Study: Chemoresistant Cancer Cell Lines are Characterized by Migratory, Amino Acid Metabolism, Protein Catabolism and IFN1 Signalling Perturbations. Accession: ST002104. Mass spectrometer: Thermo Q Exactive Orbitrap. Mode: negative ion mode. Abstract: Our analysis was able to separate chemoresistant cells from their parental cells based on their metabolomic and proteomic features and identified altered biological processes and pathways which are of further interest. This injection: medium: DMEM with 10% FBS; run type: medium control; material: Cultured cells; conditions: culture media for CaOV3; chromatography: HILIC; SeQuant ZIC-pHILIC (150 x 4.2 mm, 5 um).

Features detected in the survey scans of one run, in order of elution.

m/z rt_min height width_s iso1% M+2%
160.849 15.88 9.5e5 17 - -
169.849 15.88 6.3e5 12 - -
134.883 15.88 4.0e5 9 - -
260.088 15.88 3.3e5 10 - -
556.371 15.88 1.7e5 6 - -
185.956 15.88 1.7e5 11 - -
166.054 15.90 1.4e6 189 - -
282.706 15.90 7.0e5 18 - -
354.682 15.90 2.5e5 14 - -
117.055 15.90 2.2e5 32 - -
247.783 15.90 1.9e5 16 - -
356.680 15.91 5.6e5 17 - -
271.974 15.91 2.4e5 13 - -
180.926 15.94 2.3e5 24 - -
249.781 15.96 3.3e5 17 - -
213.838 15.96 2.2e5 6 - -
303.765 15.99 1.1e6 50 - -
229.791 15.99 5.1e5 41 - -
175.024 16.00 2.0e5 12 - -
96.966 16.00 1.8e5 17 - -
136.852 16.00 1.8e5 8 - -
301.767 16.02 6.9e5 54 - -
170.833 16.03 8.8e5 15 - -
134.848 16.03 4.8e5 12 - -
134.885 16.03 4.0e5 13 - -
132.887 16.03 3.6e5 12 - -
123.898 16.03 2.6e5 12 - -
334.896 16.03 2.4e5 13 - -
262.907 16.03 2.0e5 7 - -
188.939 16.05 9.9e5 17 - -
179.056 16.05 4.6e5 38 - -
286.873 16.05 1.7e5 9 - -
162.960 16.06 6.3e5 17 - -
145.062 16.06 5.9e5 15 - -
206.950 16.06 3.2e5 18 - -
228.205 16.06 2.2e5 37 - -
140.978 16.06 2.1e5 11 - -
272.921 16.06 2.0e5 9 - -
96.977 16.06 2.0e5 11 - -
228.931 16.08 6.9e5 16 - -
166.957 16.08 5.6e5 20 - -
171.139 16.08 2.3e5 11 - -
122.967 16.09 5.9e5 19 - -
222.915 16.09 2.7e5 16 - -
144.975 16.11 1.3e6 92 - -
134.880 16.11 4.2e5 18 - -
294.903 16.11 4.1e5 12 - -
132.882 16.11 3.8e5 14 - -
178.807 16.11 1.7e5 9 - -
132.857 16.12 4.6e5 16 - -
232.739 16.12 3.0e5 10 - -
178.051 16.12 2.7e5 12 - -
490.595 16.12 2.1e5 16 - -
176.825 16.12 1.9e5 8 - -
401.663 16.14 1.6e6 68 - -
172.958 16.14 1.2e6 15 - -
514.326 16.14 8.1e5 24 29 -
184.968 16.14 5.3e5 18 - -
452.331 16.14 5.0e5 24 - -
156.943 16.14 4.4e5 17 - -
224.802 16.14 4.0e5 43 - -
226.164 16.14 3.7e5 26 - -
145.056 16.14 3.4e5 11 - -
165.019 16.14 2.7e5 36 - -
220.901 16.14 2.5e5 17 - -
154.947 16.14 2.2e5 9 - -
145.062 16.16 4.8e5 6 - -
307.151 16.16 3.1e5 17 - -
95.980 16.16 2.4e5 42 - -
366.962 16.17 2.2e5 5 - -
139.951 16.17 2.0e5 31 - -
159.066 16.17 1.8e5 17 - -
585.203 16.17 1.7e5 4 - -
423.051 16.19 2.6e5 8 - -
132.878 16.20 5.0e5 39 - -
315.731 16.20 3.9e5 5 - -
224.915 16.20 2.5e5 4 - -
260.892 16.20 1.9e5 4 - -
103.999 16.20 1.9e5 70 - -
136.879 16.20 1.7e5 23 - -
134.845 16.22 4.5e5 7 - -
158.944 16.22 4.1e5 5 - -
132.884 16.22 3.7e5 12 - -
132.848 16.22 3.5e5 9 - -
333.059 16.22 2.6e5 8 - -
136.844 16.22 1.8e5 27 - -
403.066 16.23 3.3e5 17 - -
251.780 16.23 1.9e5 8 - -
130.092 16.23 1.8e5 7 - -
118.951 16.25 4.8e5 51 - -
405.659 16.26 8.0e5 92 - -
191.019 16.26 5.6e5 27 - -
210.008 16.26 2.4e5 10 - -
334.879 16.26 2.0e5 24 - -
292.923 16.28 1.0e6 18 - -
499.045 16.28 5.8e5 11 - -
88.040 16.28 3.2e5 55 - -
226.799 16.28 2.4e5 41 - -
91.040 16.28 2.3e5 132 - -
322.936 16.28 2.3e5 15 - -
390.900 16.28 1.9e5 15 - -
140.917 16.28 1.8e5 12 - -
176.936 16.29 1.2e6 16 - -
434.969 16.29 7.4e5 16 - -
305.763 16.29 6.1e5 47 - -
338.988 16.29 5.2e5 14 - -
134.882 16.29 4.5e5 9 - -
132.857 16.29 4.0e5 10 - -
554.928 16.29 3.1e5 16 - -
307.761 16.29 2.3e5 16 - -
236.902 16.29 2.2e5 23 - -
86.024 16.29 1.8e5 6 - -
151.984 16.31 5.0e5 14 - -
256.940 16.31 4.5e5 16 - -
145.055 16.31 2.6e5 16 - -
205.866 16.31 2.2e5 11 - -
203.869 16.31 1.9e5 17 - -
292.750 16.31 1.9e5 11 - -
400.903 16.31 1.8e5 9 - -
260.998 16.32 1.9e6 19 8 -
403.661 16.32 1.6e6 68 - -
145.014 16.32 1.1e6 12 - -
318.724 16.32 8.1e5 58 - -
399.665 16.32 7.2e5 63 - -
180.952 16.32 4.6e5 56 - -
134.851 16.32 4.0e5 5 - -
132.854 16.32 3.5e5 4 - -
258.936 16.32 2.9e5 13 - -
176.893 16.32 2.3e5 15 - -
98.974 16.32 2.2e5 13 - -
120.012 16.34 9.5e5 14 - -
318.940 16.34 5.7e5 15 - -
308.099 16.34 4.0e5 12 - -
320.937 16.34 3.3e5 15 - -
302.936 16.34 2.2e5 8 - -
173.009 16.35 8.9e5 12 - -
247.030 16.35 7.7e5 14 - -
412.881 16.35 5.1e5 23 - -
479.040 16.35 4.7e5 12 - -
136.962 16.35 3.1e5 40 - -
398.907 16.35 2.2e5 8 - -
198.917 16.35 2.1e5 39 - -
300.938 16.35 2.0e5 10 - -
598.999 16.35 2.0e5 8 - -
294.974 16.35 2.0e5 10 - -
358.975 16.38 8.3e5 17 - -
337.996 16.38 4.8e5 12 - -
218.828 16.38 4.7e5 25 - -
456.952 16.38 4.5e5 17 - -
378.949 16.38 2.9e5 16 - -
131.090 16.40 4.9e5 189 - -
132.881 16.40 2.7e5 16 - -
338.912 16.40 2.4e5 22 - -
501.022 16.40 2.1e5 10 - -
478.934 16.41 1.9e5 19 - -
262.994 16.43 1.9e5 16 - -
510.858 16.45 2.1e5 22 - -
576.911 16.45 1.9e5 16 - -
103.003 16.46 9.4e5 13 - -
167.997 16.46 3.5e5 10 - -
152.927 16.46 2.9e5 44 - -
294.083 16.48 6.5e5 13 - -
134.848 16.48 4.8e5 10 - -
132.851 16.48 4.6e5 8 - -
132.887 16.48 3.0e5 11 - -
219.175 16.48 3.0e5 43 - -
189.004 16.48 2.6e5 10 - -
232.725 16.48 2.1e5 17 - -
532.840 16.48 2.0e5 24 - -
490.596 16.48 1.7e5 12 - -
121.029 16.49 2.3e5 9 - -
272.044 16.49 2.3e5 11 - -
232.809 16.49 1.9e5 5 - -
372.221 16.52 1.8e5 10 - -
212.845 16.52 1.7e5 15 - -
216.928 16.54 8.7e5 50 - -
314.905 16.54 5.8e5 31 - -
254.913 16.54 5.0e5 29 - -
456.845 16.55 2.1e5 22 - -
238.910 16.57 4.4e5 23 - -
132.857 16.60 3.5e5 23 - -
434.864 16.60 2.7e5 27 - -
230.991 16.60 2.4e5 7 - -
336.887 16.61 4.0e5 26 - -
358.869 16.61 2.6e5 16 - -
252.924 16.61 2.5e5 33 - -
130.092 16.61 1.8e5 9 - -
230.912 16.63 1.5e6 13 - -
176.901 16.64 2.5e5 59 - -
678.499 16.64 1.9e5 11 - -
232.910 16.66 1.3e6 12 - -
163.025 16.66 3.5e5 28 - -
174.947 16.67 7.2e5 50 - -
289.115 16.67 2.7e5 11 - -
234.907 16.67 2.2e5 10 - -
215.836 16.67 1.7e5 43 - -
132.848 16.69 3.1e5 6 - -
134.880 16.69 3.0e5 6 - -
260.023 16.70 1.1e6 17 - -
197.002 16.70 2.5e5 11 - -
134.857 16.72 4.4e5 21 - -
134.844 16.72 2.5e5 29 - -
123.898 16.72 2.4e5 10 - -
164.071 16.73 3.9e5 78 - -
407.656 16.73 2.8e5 53 - -
312.700 16.73 1.7e5 6 - -
203.869 16.75 2.3e5 18 - -
314.697 16.78 2.2e5 28 - -
98.934 16.80 3.4e5 21 - -
234.737 16.80 1.9e5 13 - -
158.944 16.81 6.2e5 39 - -
587.202 16.81 2.6e5 12 - -
220.900 16.81 2.5e5 38 - -
123.898 16.81 1.9e5 22 - -
412.881 16.81 1.9e5 10 - -
260.892 16.83 3.7e5 35 - -
223.775 16.83 1.9e5 11 - -
585.203 16.86 2.2e5 35 - -
132.886 16.86 2.1e5 16 - -
193.035 16.87 5.4e5 20 - -
134.886 16.87 2.2e5 18 - -
134.847 16.89 3.1e5 7 - -
132.851 16.89 2.4e5 12 - -
455.115 16.89 1.9e5 16 - -
433.134 16.90 2.6e5 14 - -
134.882 16.90 2.1e5 7 - -
307.151 16.92 4.3e5 14 - -
176.894 16.92 1.7e5 32 - -
293.135 16.93 1.1e6 17 - -
232.787 16.93 4.1e5 143 - -
132.878 16.93 2.5e5 26 - -
215.114 16.93 1.8e5 13 - -
357.138 16.95 2.4e5 8 - -
171.102 16.95 2.0e5 27 - -
114.056 16.96 3.9e5 14 - -
117.075 16.96 2.4e5 22 - -
132.882 16.96 1.8e5 10 - -
232.739 16.98 3.1e5 6 - -
259.022 16.99 2.1e5 9 - -
232.724 16.99 1.9e5 4 - -
192.919 16.99 1.7e5 28 - -
224.915 17.02 3.6e5 38 - -
275.088 17.04 2.8e5 10 - -
165.019 17.06 4.6e5 17 - -
232.803 17.06 2.4e5 5 - -
234.800 17.06 2.2e5 12 - -
534.449 17.06 1.9e5 25 - -
134.883 17.07 3.3e5 6 - -
205.866 17.07 2.7e5 11 - -
132.885 17.07 2.2e5 17 - -
292.784 17.07 1.8e5 13 - -
114.905 17.09 2.5e5 12 - -
240.753 17.09 2.3e5 6 - -
192.879 17.09 2.0e5 22 - -
132.853 17.09 1.8e5 4 - -
269.745 17.09 1.7e5 53 - -
187.097 17.12 1.8e5 34 - -
368.058 17.13 4.5e5 12 - -
149.009 17.13 3.7e5 14 - -
428.972 17.15 2.3e5 13 - -
189.004 17.16 3.2e5 12 - -
214.976 17.16 3.1e5 13 - -
170.987 17.18 3.9e5 12 - -
320.996 17.18 3.4e5 18 - -
195.051 17.18 2.2e5 20 - -
232.732 17.18 2.0e5 11 - -
440.131 17.19 1.6e6 10 25 -
219.562 17.19 5.8e5 11 - -
487.305 17.19 5.8e5 25 - -
490.597 17.19 2.1e5 23 - -
179.035 17.19 1.9e5 11 - -
194.868 17.21 1.2e6 232 - -
251.960 17.21 4.1e5 31 - -
312.875 17.21 3.3e5 12 - -
396.991 17.21 3.0e5 16 - -
492.593 17.21 2.4e5 42 - -
203.868 17.21 2.3e5 11 - -
314.873 17.21 2.2e5 16 - -
159.030 17.21 1.9e5 34 - -
157.050 17.21 1.9e5 31 - -
299.015 17.22 1.1e6 16 - -
366.108 17.22 4.2e5 9 - -
361.007 17.22 3.7e5 13 - -
472.630 17.22 3.5e5 53 - -
179.039 17.22 3.2e5 8 - -
285.020 17.22 3.0e5 18 - -
179.082 17.22 2.7e5 12 - -
489.303 17.22 2.3e5 22 - -
501.060 17.22 2.3e5 12 - -
549.305 17.22 1.9e5 16 - -
367.105 17.24 1.6e6 9 19 -
253.958 17.24 3.4e5 22 - -
418.973 17.24 2.4e5 18 - -
225.061 17.24 2.3e5 16 - -
334.125 17.24 2.2e5 11 - -
292.784 17.24 1.7e5 5 - -
141.019 17.24 1.7e5 16 - -
283.029 17.25 7.6e5 10 - -
242.051 17.25 6.2e5 16 - -
235.013 17.25 4.1e5 16 - -
479.077 17.25 2.3e5 9 - -
245.027 17.25 2.3e5 10 - -
421.039 17.25 2.2e5 14 - -
282.033 17.25 2.0e5 8 - -
201.038 17.27 1.1e6 13 - -
677.496 17.27 4.5e5 58 50 -
241.030 17.27 4.4e5 13 - -
132.030 17.27 3.3e5 17 - -
145.062 17.27 3.1e5 7 - -
134.850 17.27 1.7e5 18 - -
215.032 17.28 1.8e6 13 - -
276.954 17.28 1.5e6 16 9 78
263.038 17.28 1.3e6 14 - -
161.045 17.28 1.2e6 14 - -
196.866 17.28 1.1e6 241 - -
371.218 17.28 1.1e6 28 - -
217.029 17.28 6.6e5 12 - -
258.979 17.28 2.1e5 9 - -
125.024 17.28 2.1e5 17 - -
515.328 17.30 3.4e5 56 - -
219.048 17.30 3.1e5 13 - -
355.010 17.30 2.4e5 15 - -
134.846 17.30 2.2e5 9 - -
205.796 17.30 2.0e5 9 - -
470.632 17.30 1.9e5 49 - -
478.156 17.31 2.3e5 11 - -
280.949 17.31 2.2e5 14 - -
488.308 17.31 1.8e5 29 - -
513.328 17.33 1.6e6 93 - -
739.496 17.34 6.7e5 170 70 -
452.332 17.34 5.2e5 90 26 -
147.030 17.34 2.4e5 20 - -
204.838 17.36 3.7e5 51 - -
134.876 17.36 2.1e5 11 - -
514.326 17.38 1.2e6 81 - -
170.997 17.38 2.2e5 42 - -
298.093 17.39 4.1e5 15 - -
321.696 17.39 3.8e5 149 - -
232.739 17.39 2.6e5 9 - -
152.986 17.41 6.7e5 10 - -
372.221 17.41 2.2e5 36 - -
175.061 17.41 2.1e5 58 - -
492.594 17.41 1.9e5 9 - -
240.018 17.44 6.3e5 13 - -
168.033 17.44 3.4e5 12 - -
178.051 17.45 8.4e5 14 - -
160.849 17.47 2.3e5 35 - -
232.724 17.47 2.0e5 5 - -
180.952 17.51 2.4e5 27 - -
381.699 17.53 1.5e6 183 - -
474.628 17.53 3.6e5 93 - -
260.892 17.53 2.2e5 20 - -
158.851 17.53 2.0e5 7 - -
134.854 17.53 2.0e5 33 - -
336.654 17.54 1.4e6 87 - -
224.915 17.54 3.7e5 60 - -
335.157 17.57 3.8e5 22 - -
172.958 17.60 8.2e5 77 - -
432.555 17.60 6.2e5 83 - -
226.164 17.62 4.2e5 120 - -
249.781 17.63 2.1e5 66 - -
264.908 17.63 1.7e5 49 - -
158.944 17.71 4.7e5 65 - -
302.147 17.74 1.0e6 15 17 -
285.799 17.80 2.5e5 49 - -
205.868 17.80 1.8e5 9 - -
203.869 17.80 1.7e5 29 - -
156.943 17.82 4.5e5 62 - -
476.626 17.83 2.2e5 82 - -
96.935 17.88 1.3e6 86 - -
338.652 17.88 3.7e5 104 - -
293.770 17.88 3.3e5 29 - -
232.739 17.88 2.7e5 25 - -
122.967 17.88 2.4e5 64 - -
188.939 17.89 3.0e5 75 - -
96.977 17.89 1.7e5 16 - -
90.971 17.91 4.9e5 40 - -
198.105 17.92 3.7e5 9 - -
305.728 17.92 2.3e5 92 - -
149.009 17.94 6.2e5 11 - -
192.919 17.94 2.4e5 57 - -
166.957 17.96 2.5e5 79 - -
312.697 17.97 6.4e5 82 - -
118.998 17.99 3.9e5 13 - -
205.852 18.02 2.7e5 179 - -
154.947 18.02 2.1e5 29 - -
490.596 18.02 1.9e5 21 - -
222.915 18.06 2.7e5 46 - -
228.931 18.08 2.3e5 62 - -
192.879 18.11 4.6e5 71 - -
203.854 18.11 2.1e5 175 - -
218.793 18.12 9.3e5 111 - -
194.834 18.12 3.1e5 61 - -
105.936 18.17 1.6e6 306 - -
261.007 18.20 1.7e5 17 - -
194.876 18.21 3.0e5 70 - -
152.927 18.25 2.3e5 38 - -
314.695 18.26 6.5e5 79 - -
232.739 18.26 2.3e5 22 - -
628.352 18.31 2.3e5 17 - -
